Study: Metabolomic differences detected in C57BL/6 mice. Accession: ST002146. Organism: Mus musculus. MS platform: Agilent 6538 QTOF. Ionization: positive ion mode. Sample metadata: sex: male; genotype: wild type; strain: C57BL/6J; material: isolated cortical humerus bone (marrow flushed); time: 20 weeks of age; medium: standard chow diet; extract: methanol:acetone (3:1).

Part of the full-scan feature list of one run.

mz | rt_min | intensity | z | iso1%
344.926 | 2.14 | 3.5e3 | - | -
452.210 | 2.14 | 3.5e3 | - | -
618.939 | 2.14 | 3.1e3 | - | -
477.971 | 2.14 | 2.9e3 | - | -
626.899 | 2.14 | 2.1e3 | - | -
165.135 | 2.14 | 1.7e3 | - | -
551.951 | 2.14 | 1.6e3 | - | -
490.930 | 2.16 | 3.5e3 | - | -
315.002 | 2.16 | 3.1e3 | - | -
304.298 | 2.16 | 2.5e3 | - | -
362.917 | 2.16 | 2.4e3 | - | -
421.232 | 2.16 | 2.4e3 | - | -
602.942 | 2.16 | 2.0e3 | - | -
598.306 | 2.16 | 1.9e3 | - | -
705.573 | 2.16 | 1.7e3 | - | -
759.470 | 2.16 | 1.2e3 | - | -
340.355 | 2.18 | 8.4e3 | 1 | 33
312.322 | 2.18 | 6.8e3 | 1 | 30
325.243 | 2.18 | 3.9e3 | - | -
473.193 | 2.18 | 3.8e3 | - | -
314.995 | 2.18 | 3.4e3 | - | -
917.565 | 2.18 | 2.1e3 | - | -
331.204 | 2.18 | 2.1e3 | - | -
165.009 | 2.18 | 1.9e3 | - | -
355.954 | 2.18 | 1.9e3 | - | -
215.252 | 2.18 | 1.8e3 | - | -
376.937 | 2.18 | 1.8e3 | - | -
308.951 | 2.18 | 1.8e3 | - | -
891.880 | 2.18 | 1.7e3 | - | -
619.935 | 2.18 | 1.6e3 | - | -
534.958 | 2.18 | 1.6e3 | - | -
366.330 | 2.18 | 1.3e3 | - | -
628.336 | 2.18 | 1.2e3 | - | -
185.958 | 2.20 | 4.5e3 | - | -
225.029 | 2.20 | 3.4e3 | - | -
886.576 | 2.20 | 3.3e3 | - | -
296.205 | 2.20 | 3.3e3 | - | -
277.118 | 2.20 | 3.2e3 | - | -
181.007 | 2.20 | 2.4e3 | - | -
362.924 | 2.20 | 2.3e3 | - | -
